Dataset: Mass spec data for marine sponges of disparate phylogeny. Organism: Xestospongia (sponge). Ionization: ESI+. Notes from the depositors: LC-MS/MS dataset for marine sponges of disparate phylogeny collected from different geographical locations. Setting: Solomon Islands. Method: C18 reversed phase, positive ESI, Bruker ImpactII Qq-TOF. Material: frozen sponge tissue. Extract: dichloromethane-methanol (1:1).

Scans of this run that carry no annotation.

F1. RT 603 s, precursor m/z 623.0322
m/z	RelativeIntensity
331.9529	15.7
393.9708	29.4
413.9784	18.1
415.9734	14.0
455.9888	25.7
475.9940	26.1
477.9895	36.7
540.0062	81.9
558.0173	29.6
623.0327	100.0

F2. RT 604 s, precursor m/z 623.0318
m/z	RelativeIntensity
331.9539	15.5
393.9703	26.6
413.9774	16.3
415.9725	20.0
455.9881	28.2
475.9949	28.1
477.9896	41.5
540.0065	88.2
558.0167	32.4
623.0325	100.0

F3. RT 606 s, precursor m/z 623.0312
m/z	RelativeIntensity
331.9541	15.0
393.9707	26.4
413.9781	17.1
415.9722	19.8
455.9880	25.7
475.9943	28.4
477.9902	35.9
540.0069	81.3
558.0168	30.3
623.0332	100.0

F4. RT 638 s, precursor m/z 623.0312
m/z	RelativeIntensity
331.9539	17.4
393.9718	31.5
413.9781	19.3
415.9728	17.7
455.9881	26.1
475.9944	31.8
477.9905	37.3
540.0071	85.3
558.0174	37.5
623.0327	100.0

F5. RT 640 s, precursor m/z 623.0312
m/z	RelativeIntensity
331.9543	16.9
393.9704	29.3
413.9768	17.4
415.9718	21.0
455.9869	24.1
475.9932	28.4
477.9897	35.2
540.0062	81.4
558.0178	26.7
623.0321	100.0

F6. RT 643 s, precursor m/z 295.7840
m/z	RelativeIntensity
92.0502	5.7
93.0575	5.0
106.0653	9.6
190.1585	8.5
295.7843	100.0

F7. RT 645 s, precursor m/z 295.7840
m/z	RelativeIntensity
92.0496	5.3
106.0653	8.3
190.1588	6.5
295.7846	100.0

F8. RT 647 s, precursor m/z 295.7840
m/z	RelativeIntensity
92.0495	5.2
93.0575	3.9
106.0654	5.4
132.0805	2.9
190.1590	4.6
295.7843	100.0

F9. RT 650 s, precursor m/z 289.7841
m/z	RelativeIntensity
85.0760	3.9
92.0493	8.7
93.0573	7.5
106.0649	10.8
120.0809	4.6
127.0868	3.9
148.1122	4.7
190.1586	9.2
289.7843	100.0

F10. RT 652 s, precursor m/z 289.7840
m/z	RelativeIntensity
92.0498	9.4
93.0576	10.3
106.0654	15.0
120.0809	4.6
148.1122	4.4
190.1595	9.1
289.7842	100.0

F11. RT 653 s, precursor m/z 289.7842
m/z	RelativeIntensity
85.0761	4.2
92.0496	13.4
93.0575	11.4
106.0654	14.2
120.0812	6.4
148.1126	5.3
190.1599	13.0
214.1561	4.6
289.7844	100.0

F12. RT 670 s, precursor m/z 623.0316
m/z	RelativeIntensity
331.9543	15.9
393.9713	29.5
413.9771	19.6
415.9728	16.5
455.9893	24.6
475.9946	27.7
477.9901	40.1
540.0067	77.8
558.0176	30.6
623.0331	100.0

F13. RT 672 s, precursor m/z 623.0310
m/z	RelativeIntensity
331.9538	12.0
393.9714	25.2
413.9778	15.6
415.9720	15.1
455.9881	20.1
475.9946	27.2
477.9907	36.6
540.0063	75.1
558.0154	31.9
623.0319	100.0

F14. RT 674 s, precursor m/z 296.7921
m/z	RelativeIntensity
85.0763	4.1
92.0496	3.9
93.0570	4.3
106.0651	5.4
127.0868	4.2
190.1591	4.4
196.2059	2.7
214.1555	4.0
294.7768	2.7
296.7923	100.0

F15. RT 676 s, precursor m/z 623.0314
m/z	RelativeIntensity
331.9528	16.5
393.9712	27.9
413.9787	22.8
415.9722	18.6
455.9880	23.1
475.9937	24.5
477.9897	37.9
540.0059	84.4
558.0179	30.8
623.0325	100.0

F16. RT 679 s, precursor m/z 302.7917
m/z	RelativeIntensity
81.0697	4.0
85.0762	5.7
92.0499	5.6
93.0578	6.0
106.0650	7.3
120.0807	4.1
190.1595	7.0
282.3157	5.2
300.3252	4.6
302.7919	100.0

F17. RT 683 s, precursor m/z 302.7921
m/z	RelativeIntensity
81.0704	2.2
85.0763	2.9
92.0494	4.2
93.0576	2.8
106.0652	6.8
127.0869	2.5
190.1590	4.0
282.3151	4.4
300.3260	2.6
302.7923	100.0

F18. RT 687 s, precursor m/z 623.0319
m/z	RelativeIntensity
331.9550	18.7
393.9708	33.1
413.9777	17.3
415.9729	20.2
455.9878	31.2
475.9945	32.8
477.9909	41.4
540.0068	88.1
558.0167	28.8
623.0323	100.0

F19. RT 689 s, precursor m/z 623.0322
m/z	RelativeIntensity
331.9539	13.0
393.9709	27.6
413.9789	18.1
415.9731	14.6
455.9890	23.5
475.9944	22.1
477.9900	35.5
540.0070	70.4
558.0172	26.5
623.0325	100.0

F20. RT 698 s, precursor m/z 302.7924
m/z	RelativeIntensity
85.0762	5.1
92.0503	4.6
93.0574	2.9
106.0656	4.9
127.0871	4.6
142.1338	2.6
154.1591	2.9
190.1600	4.3
214.1545	3.4
302.7922	100.0

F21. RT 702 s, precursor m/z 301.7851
m/z	RelativeIntensity
85.0765	26.0
93.0576	25.1
106.0654	30.4
127.0865	28.2
142.1341	22.9
154.1588	27.2
168.1752	22.7
190.1595	28.1
214.1558	30.2
301.7848	100.0

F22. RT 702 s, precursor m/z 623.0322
m/z	RelativeIntensity
289.9440	14.2
331.9543	18.8
393.9707	28.2
413.9775	16.6
455.9892	22.8
475.9945	24.9
477.9888	36.6
540.0077	71.1
558.0179	28.2
623.0326	100.0

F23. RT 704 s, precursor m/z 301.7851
m/z	RelativeIntensity
85.0764	35.7
92.0497	27.0
127.0868	31.6
142.1338	33.2
154.1592	33.6
156.1492	29.4
168.1750	32.4
190.1591	27.7
196.2061	27.3
301.7850	100.0

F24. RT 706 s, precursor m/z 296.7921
m/z	RelativeIntensity
85.0759	3.7
92.0499	6.5
93.0570	6.4
106.0658	8.9
120.0808	4.4
134.0970	2.8
148.1124	3.0
190.1596	7.3
214.1552	4.6
296.7924	100.0

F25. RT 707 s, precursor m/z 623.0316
m/z	RelativeIntensity
331.9545	17.2
393.9715	28.1
413.9763	19.2
415.9738	15.9
455.9872	22.8
475.9938	34.8
477.9899	43.4
540.0071	81.2
558.0165	31.3
623.0329	100.0

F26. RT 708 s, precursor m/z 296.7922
m/z	RelativeIntensity
92.0498	5.7
93.0570	6.8
106.0653	7.5
120.0807	3.4
134.0959	3.5
148.1118	3.7
190.1586	7.5
204.1746	3.1
214.1552	3.9
296.7923	100.0

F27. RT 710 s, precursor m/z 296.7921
m/z	RelativeIntensity
92.0494	8.2
93.0574	5.1
106.0659	10.1
120.0803	3.7
127.0865	4.7
190.1588	7.8
296.7921	100.0

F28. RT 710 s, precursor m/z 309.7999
m/z	RelativeIntensity
85.0765	5.1
92.0497	7.6
93.0578	6.0
106.0657	5.9
120.0801	4.1
190.1593	5.8
309.7999	100.0

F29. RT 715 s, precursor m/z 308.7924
m/z	RelativeIntensity
81.0704	4.0
85.0767	5.4
92.0499	3.9
93.0569	4.2
106.0658	8.0
120.0807	3.3
127.0869	5.5
142.1335	3.0
190.1592	4.4
308.7922	100.0

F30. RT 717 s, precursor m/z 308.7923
m/z	RelativeIntensity
81.0705	2.6
85.0765	4.4
92.0501	3.0
93.0570	2.9
95.0852	2.9
106.0655	5.1
120.0808	2.9
127.0865	3.5
190.1592	3.8
308.7924	100.0

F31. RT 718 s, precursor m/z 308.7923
m/z	RelativeIntensity
81.0702	3.4
85.0768	4.6
92.0497	4.2
93.0578	3.9
106.0653	6.6
120.0812	2.9
127.0864	4.2
190.1598	4.9
214.1560	2.6
308.7924	100.0

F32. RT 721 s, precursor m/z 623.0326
m/z	RelativeIntensity
393.9706	29.0
413.9771	16.6
415.9733	16.8
455.9878	19.6
475.9965	26.1
477.9901	32.5
540.0070	72.4
558.0176	27.8
619.5972	17.3
623.0319	100.0

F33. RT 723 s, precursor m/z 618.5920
m/z	RelativeIntensity
99.0918	34.6
141.1025	26.6
220.2061	59.8
222.2217	56.7
236.2370	46.0
304.2757	27.1
477.9886	27.6
540.0068	58.2
616.5777	56.8
618.5938	100.0

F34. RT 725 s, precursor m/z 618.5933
m/z	RelativeIntensity
99.0921	29.2
194.1906	23.8
220.2063	40.9
222.2216	61.5
236.2377	34.4
304.2760	20.5
306.2909	28.9
540.0066	42.7
616.5780	41.4
618.5933	100.0

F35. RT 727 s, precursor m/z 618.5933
m/z	RelativeIntensity
99.0920	38.4
141.1025	22.9
194.1906	26.5
220.2059	39.2
222.2225	68.9
236.2374	30.5
306.2912	33.0
540.0065	35.1
616.5765	33.1
618.5931	100.0

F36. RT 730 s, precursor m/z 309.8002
m/z	RelativeIntensity
81.0701	2.5
85.0762	4.3
92.0497	2.0
93.0578	2.1
95.0860	2.1
106.0651	3.2
127.0864	3.8
190.1593	3.0
214.1559	2.4
309.8000	100.0

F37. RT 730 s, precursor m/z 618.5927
m/z	RelativeIntensity
99.0918	24.0
194.1905	28.1
208.2061	21.4
220.2057	24.4
222.2221	57.8
236.2378	18.4
306.2903	31.9
540.0054	18.3
616.5776	21.0
618.5933	100.0

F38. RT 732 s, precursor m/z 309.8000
m/z	RelativeIntensity
81.0700	2.1
85.0762	3.6
92.0497	2.2
93.0567	2.6
106.0656	2.8
127.0867	3.0
156.1499	1.9
190.1584	2.4
214.1559	2.3
309.8003	100.0

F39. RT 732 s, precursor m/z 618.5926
m/z	RelativeIntensity
99.0922	26.7
194.1905	23.4
208.2068	15.7
220.2061	23.0
222.2220	56.3
236.2373	14.3
306.2903	26.8
540.0061	21.5
616.5768	22.6
618.5930	100.0

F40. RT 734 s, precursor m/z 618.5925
m/z	RelativeIntensity
99.0918	31.6
141.1024	17.0
194.1906	28.3
208.2063	22.8
220.2064	24.8
222.2216	73.2
306.2904	38.5
540.0065	22.0
616.5786	18.6
618.5932	100.0

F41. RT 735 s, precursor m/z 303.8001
m/z	RelativeIntensity
85.0763	4.2
92.0497	3.9
93.0576	3.3
106.0654	5.2
127.0871	3.4
140.1440	2.3
154.1591	2.6
190.1594	3.8
214.1556	2.5
303.8002	100.0

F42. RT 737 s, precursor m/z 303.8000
m/z	RelativeIntensity
85.0767	3.1
92.0501	2.2
93.0578	3.1
106.0655	6.1
120.0806	2.3
127.0872	2.5
154.1593	2.1
190.1598	3.9
214.1560	2.1
303.8001	100.0

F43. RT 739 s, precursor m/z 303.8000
m/z	RelativeIntensity
85.0766	3.6
92.0496	5.6
93.0576	4.2
106.0648	6.3
120.0805	3.2
127.0868	3.4
182.1901	2.4
190.1590	5.0
214.1557	3.2
303.8000	100.0

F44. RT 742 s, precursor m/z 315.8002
m/z	RelativeIntensity
92.0493	5.3
93.0572	4.9
106.0653	7.0
190.1587	6.4
315.8008	100.0

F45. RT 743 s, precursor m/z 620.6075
m/z	RelativeIntensity
99.0920	30.1
141.1023	21.8
196.2062	19.9
208.2057	22.8
222.2220	37.6
224.2377	55.3
308.3063	33.3
540.0068	19.5
618.5941	61.7
620.6086	100.0

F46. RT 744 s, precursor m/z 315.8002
m/z	RelativeIntensity
92.0500	7.2
93.0573	5.4
106.0651	8.1
190.1592	7.5
218.1902	6.4
315.8004	100.0

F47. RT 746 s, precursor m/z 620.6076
m/z	RelativeIntensity
99.0918	24.1
141.1022	14.4
196.2063	26.1
210.2213	11.6
222.2220	23.3
224.2374	65.2
308.3062	39.1
540.0062	16.2
618.5929	37.5
620.6088	100.0

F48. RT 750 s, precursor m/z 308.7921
m/z	RelativeIntensity
85.0764	89.4
106.0653	58.0
127.0866	90.0
142.1338	68.0
156.1493	61.1
168.1752	100.0
196.2058	63.4
214.1556	77.0
224.2375	71.1
308.7921	82.4

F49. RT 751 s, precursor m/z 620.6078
m/z	RelativeIntensity
99.0920	24.6
141.1023	13.8
196.2062	33.0
210.2218	15.6
222.2219	19.2
224.2373	79.2
308.3065	46.1
540.0065	16.4
618.5921	18.9
620.6088	100.0

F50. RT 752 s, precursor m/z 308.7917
m/z	RelativeIntensity
85.0761	100.0
92.0494	54.2
106.0654	79.2
127.0869	80.6
154.1593	73.8
168.1747	68.3
190.1588	54.9
196.2065	70.9
214.1561	71.3
308.7921	88.3

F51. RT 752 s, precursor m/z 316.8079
m/z	RelativeIntensity
85.0763	2.9
92.0495	3.1
93.0563	2.6
106.0654	5.0
120.0806	3.5
190.1588	5.7
240.7291	3.9
316.8076	100.0

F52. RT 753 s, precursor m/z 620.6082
m/z	RelativeIntensity
99.0917	19.8
141.1020	14.5
196.2059	28.3
210.2220	13.7
222.2219	15.0
224.2375	66.8
308.3063	38.6
540.0062	13.7
618.5928	18.2
620.6082	100.0

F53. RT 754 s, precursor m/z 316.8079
m/z	RelativeIntensity
92.0493	3.4
93.0569	3.2
106.0650	4.2
190.1586	4.3
240.7298	2.6
316.8078	100.0

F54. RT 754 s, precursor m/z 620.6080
m/z	RelativeIntensity
99.0919	21.3
141.1021	12.7
196.2060	28.3
210.2218	14.2
222.2218	13.5
224.2371	63.1
308.3060	38.9
540.0065	13.9
618.5934	16.5
620.6087	100.0

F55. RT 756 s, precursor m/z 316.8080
m/z	RelativeIntensity
85.0770	2.1
92.0497	4.0
93.0573	2.7
106.0657	2.9
120.0815	2.4
127.0871	2.3
190.1598	3.1
240.7310	2.9
316.8082	100.0

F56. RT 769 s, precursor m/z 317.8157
m/z	RelativeIntensity
85.0772	4.3
92.0493	6.0
93.0573	6.0
106.0656	6.4
127.0868	5.2
168.1744	3.5
190.1587	7.5
214.1559	3.8
315.8002	4.5
317.8159	100.0

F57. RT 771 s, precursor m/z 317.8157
m/z	RelativeIntensity
85.0765	6.3
92.0502	3.3
93.0580	5.1
106.0659	6.9
127.0874	3.5
154.1602	2.7
168.1746	3.6
190.1593	3.9
315.8003	3.2
317.8160	100.0

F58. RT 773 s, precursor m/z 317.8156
m/z	RelativeIntensity
85.0766	4.8
92.0501	2.9
93.0577	2.9
106.0651	4.8
120.0807	2.9
127.0866	2.7
190.1592	4.4
214.1553	3.0
315.8003	3.0
317.8156	100.0

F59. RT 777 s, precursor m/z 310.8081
m/z	RelativeIntensity
92.0501	8.2
93.0577	5.5
106.0660	8.9
190.1595	8.0
218.1896	4.8
310.8082	100.0

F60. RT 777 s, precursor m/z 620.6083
m/z	RelativeIntensity
99.0917	22.4
196.2061	24.7
210.2215	21.2
224.2374	50.4
308.3068	39.0
393.9700	30.9
477.9876	30.6
540.0074	60.0
558.0177	26.0
620.6086	100.0

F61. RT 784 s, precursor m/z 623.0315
m/z	RelativeIntensity
224.2378	40.2
308.3071	18.2
393.9712	25.4
413.9769	19.3
475.9937	31.1
477.9892	36.9
540.0064	92.9
558.0171	27.3
620.6080	48.8
623.0328	100.0

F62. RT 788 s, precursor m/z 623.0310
m/z	RelativeIntensity
224.2373	22.5
393.9712	24.7
413.9772	22.1
455.9875	24.4
475.9944	25.3
477.9905	37.4
540.0068	79.9
558.0154	33.0
620.6098	45.7
623.0332	100.0

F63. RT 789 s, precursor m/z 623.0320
m/z	RelativeIntensity
224.2375	26.1
393.9711	31.6
415.9760	17.8
455.9865	19.7
475.9934	25.6
477.9900	33.9
540.0063	76.1
558.0165	35.0
620.6118	32.8
623.0330	100.0

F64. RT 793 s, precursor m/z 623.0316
m/z	RelativeIntensity
331.9539	20.2
393.9696	27.6
413.9769	18.2
455.9869	27.5
475.9940	19.2
477.9894	33.3
540.0078	70.6
558.0181	32.3
620.6078	27.7
623.0324	100.0

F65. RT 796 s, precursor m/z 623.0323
m/z	RelativeIntensity
331.9557	19.2
393.9714	30.4
413.9783	17.8
455.9873	25.1
475.9949	24.3
477.9896	39.2
540.0073	80.9
558.0173	28.5
620.6088	20.2
623.0323	100.0

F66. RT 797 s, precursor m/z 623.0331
m/z	RelativeIntensity
331.9536	17.2
393.9701	27.4
413.9791	22.7
455.9865	30.5
475.9955	32.6
477.9887	35.3
540.0073	87.6
558.0182	27.2
620.6090	19.8
623.0322	100.0

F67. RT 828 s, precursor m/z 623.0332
m/z	RelativeIntensity
331.9540	19.1
393.9691	26.3
455.9887	20.8
475.9959	24.6
477.9907	45.1
540.0054	72.6
558.0170	31.9
623.0336	100.0

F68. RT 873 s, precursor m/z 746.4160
m/z	RelativeIntensity
83.0490	11.4
189.0312	22.4
241.0627	35.6
245.0937	61.0
246.0968	6.6
401.2088	100.0
402.2115	20.9
701.3578	62.6
702.3613	21.9
746.4153	27.8

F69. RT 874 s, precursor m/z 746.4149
m/z	RelativeIntensity
83.0492	10.4
189.0313	27.7
241.0626	33.3
245.0937	58.2
246.0973	5.8
401.2087	100.0
402.2131	19.6
701.3572	49.7
702.3612	16.5
746.4156	21.7

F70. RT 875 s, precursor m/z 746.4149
m/z	RelativeIntensity
83.0495	13.1
189.0314	29.0
241.0624	32.4
245.0938	60.6
246.0975	6.3
401.2091	100.0
402.2126	20.8
701.3577	53.9
702.3618	20.7
746.4157	22.4

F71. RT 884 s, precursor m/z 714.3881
m/z	RelativeIntensity
181.0260	32.6
283.1096	16.0
313.1202	34.3
369.1826	92.8
370.1867	18.9
557.2070	25.4
613.2689	34.7
669.3317	53.2
670.3352	18.8
714.3893	100.0

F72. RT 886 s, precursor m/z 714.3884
m/z	RelativeIntensity
181.0259	33.1
283.1093	15.7
313.1198	35.2
369.1823	93.4
370.1860	18.9
557.2067	27.5
613.2689	37.7
669.3314	54.2
670.3354	19.7
714.3892	100.0

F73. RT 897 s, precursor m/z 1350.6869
m/z	RelativeIntensity
669.3320	56.5
670.3356	19.1
671.3397	3.9
714.3893	100.0
715.3928	37.8
716.3967	8.6

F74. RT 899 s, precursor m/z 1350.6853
m/z	RelativeIntensity
669.3317	63.0
670.3357	23.0
671.3384	4.2
714.3894	100.0
715.3926	38.0
716.3959	8.4
717.3984	1.8

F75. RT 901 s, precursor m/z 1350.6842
m/z	RelativeIntensity
669.3320	57.1
670.3354	21.7
671.3386	4.3
714.3890	100.0
715.3925	37.4
716.3969	9.2

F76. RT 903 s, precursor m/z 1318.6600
m/z	RelativeIntensity
637.3060	11.8
638.3087	4.3
669.3310	2.0
682.3635	100.0
683.3665	35.8
684.3687	9.4
1318.6626	3.3

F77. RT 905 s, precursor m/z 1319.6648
m/z	RelativeIntensity
637.3056	10.7
638.3105	4.0
669.3344	1.6
682.3636	100.0
683.3668	41.6
684.3702	8.9
685.3716	1.6
1319.6677	3.2

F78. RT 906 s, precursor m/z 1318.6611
m/z	RelativeIntensity
637.3063	11.4
638.3096	3.0
669.3345	1.2
682.3635	100.0
683.3665	38.1
684.3695	8.8
685.3720	1.8
1318.6625	3.7

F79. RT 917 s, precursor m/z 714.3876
m/z	RelativeIntensity
83.0494	22.4
181.0260	45.5
283.1089	21.5
313.1200	47.0
369.1822	100.0
557.2070	34.0
613.2685	39.7
669.3317	65.1
670.3358	23.7
714.3899	84.4

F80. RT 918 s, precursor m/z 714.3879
m/z	RelativeIntensity
83.0494	21.3
181.0258	38.5
313.1202	52.8
369.1824	100.0
370.1861	24.4
557.2071	31.6
613.2692	41.9
669.3318	80.3
670.3355	26.2
714.3894	92.3

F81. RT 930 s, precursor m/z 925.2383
m/z	RelativeIntensity
267.2680	32.0
341.3055	29.5
387.2746	100.0
387.7767	42.7
388.2734	45.5
388.7744	19.7
566.4289	86.7
566.9306	61.9
567.4296	58.4
567.9300	29.7

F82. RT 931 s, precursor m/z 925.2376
m/z	RelativeIntensity
267.2680	31.1
341.3048	37.7
387.2758	100.0
387.7778	47.1
388.2744	50.2
388.7763	22.8
566.4299	87.8
566.9312	63.7
567.4294	59.8
567.9314	30.5

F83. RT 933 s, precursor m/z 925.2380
m/z	RelativeIntensity
267.2682	27.7
341.3051	32.6
387.2753	100.0
387.7777	39.1
388.2738	44.2
388.7751	20.4
566.4297	83.1
566.9312	54.5
567.4294	53.5
567.9294	29.2

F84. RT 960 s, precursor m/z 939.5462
m/z	RelativeIntensity
556.1956	100.0
557.1985	44.2
558.1978	18.3
569.2067	6.4
574.2067	7.1
629.2239	61.2
630.2272	33.9
631.2260	16.4
661.2507	12.3
939.5483	51.5

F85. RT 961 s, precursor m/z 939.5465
m/z	RelativeIntensity
556.1950	100.0
557.1984	47.5
558.1952	20.0
574.2065	7.2
629.2244	62.1
630.2272	32.7
631.2269	12.7
661.2504	12.0
662.2522	6.2
939.5482	47.8

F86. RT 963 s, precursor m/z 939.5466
m/z	RelativeIntensity
556.1955	100.0
557.1982	50.3
558.1976	23.5
569.2038	6.8
574.2069	6.0
629.2246	61.5
630.2274	32.4
631.2265	14.0
661.2504	12.4
939.5480	42.5

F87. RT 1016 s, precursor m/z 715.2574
m/z	RelativeIntensity
115.0864	6.5
184.0728	58.4
711.6173	5.3
713.5568	6.3
715.2570	100.0

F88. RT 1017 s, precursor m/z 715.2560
m/z	RelativeIntensity
115.0855	5.9
184.0728	64.3
711.6147	7.1
713.5612	6.2
715.2577	100.0

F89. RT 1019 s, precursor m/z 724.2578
m/z	RelativeIntensity
115.0864	6.8
184.0734	7.3
667.2024	9.3
669.2002	4.4
683.2328	100.0
684.2355	32.7
685.2319	41.5
686.2347	11.2
721.6082	4.9
724.2590	26.7

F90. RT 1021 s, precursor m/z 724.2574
m/z	RelativeIntensity
115.0859	5.5
184.0734	8.7
667.2004	11.4
668.2039	4.6
669.2003	5.8
683.2321	100.0
684.2361	33.3
685.2316	47.7
686.2347	13.2
724.2604	24.1

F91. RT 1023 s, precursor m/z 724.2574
m/z	RelativeIntensity
115.0864	5.0
184.0732	6.5
667.2005	12.5
669.1999	5.1
683.2318	100.0
684.2350	35.9
685.2313	42.8
686.2340	11.6
721.6071	4.0
724.2589	24.0

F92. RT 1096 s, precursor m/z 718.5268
m/z	RelativeIntensity
125.0965	19.3
184.0731	44.7
185.1170	18.1
195.1016	100.0
196.1046	11.3
197.1165	9.8
289.1794	8.8
303.1952	10.2
321.2064	32.3
657.5076	8.8

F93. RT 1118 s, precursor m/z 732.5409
m/z	RelativeIntensity
119.0854	11.2
125.0958	15.5
184.0726	21.4
185.1170	9.4
195.1012	100.0
196.1051	10.5
197.1167	9.3
303.1943	5.9
321.2060	12.2
732.5421	7.0

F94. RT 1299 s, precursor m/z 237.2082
m/z	RelativeIntensity
236.2008	54.4
236.7020	19.0
237.2084	100.0

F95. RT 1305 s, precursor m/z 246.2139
m/z	RelativeIntensity
96.0805	5.6
208.2046	8.4
223.2119	8.8
224.2014	4.2
230.1994	4.8
236.2019	7.6
237.2086	28.0
238.1996	5.5
244.2164	20.8
246.2138	100.0

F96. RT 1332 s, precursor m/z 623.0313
m/z	RelativeIntensity
331.9543	17.9
393.9702	32.3
413.9786	23.2
415.9739	21.1
455.9883	24.1
475.9930	36.1
477.9894	33.2
540.0062	81.4
558.0157	37.1
623.0317	100.0

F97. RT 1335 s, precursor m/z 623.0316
m/z	RelativeIntensity
331.9540	17.0
393.9705	30.6
413.9778	17.0
415.9739	14.6
455.9892	21.8
475.9923	26.6
477.9892	39.5
540.0065	70.3
558.0166	29.0
623.0312	100.0

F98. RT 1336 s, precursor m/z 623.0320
m/z	RelativeIntensity
331.9541	22.1
393.9712	33.3
413.9777	21.1
415.9737	18.9
455.9876	31.7
475.9953	27.5
477.9899	39.7
540.0065	95.1
558.0173	33.6
623.0326	100.0

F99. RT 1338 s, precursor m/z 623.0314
m/z	RelativeIntensity
331.9532	16.3
393.9718	25.2
413.9773	16.7
415.9720	20.6
455.9886	23.1
475.9950	29.1
477.9904	36.5
540.0070	80.8
558.0171	30.6
623.0322	100.0

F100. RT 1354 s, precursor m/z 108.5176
m/z	RelativeIntensity
68.9936	34.5
72.9375	34.0
77.9989	100.0
78.9988	12.4
81.9378	28.3
82.9966	33.1
86.0066	9.0
87.0042	89.6
88.0046	12.7
96.0096	14.2
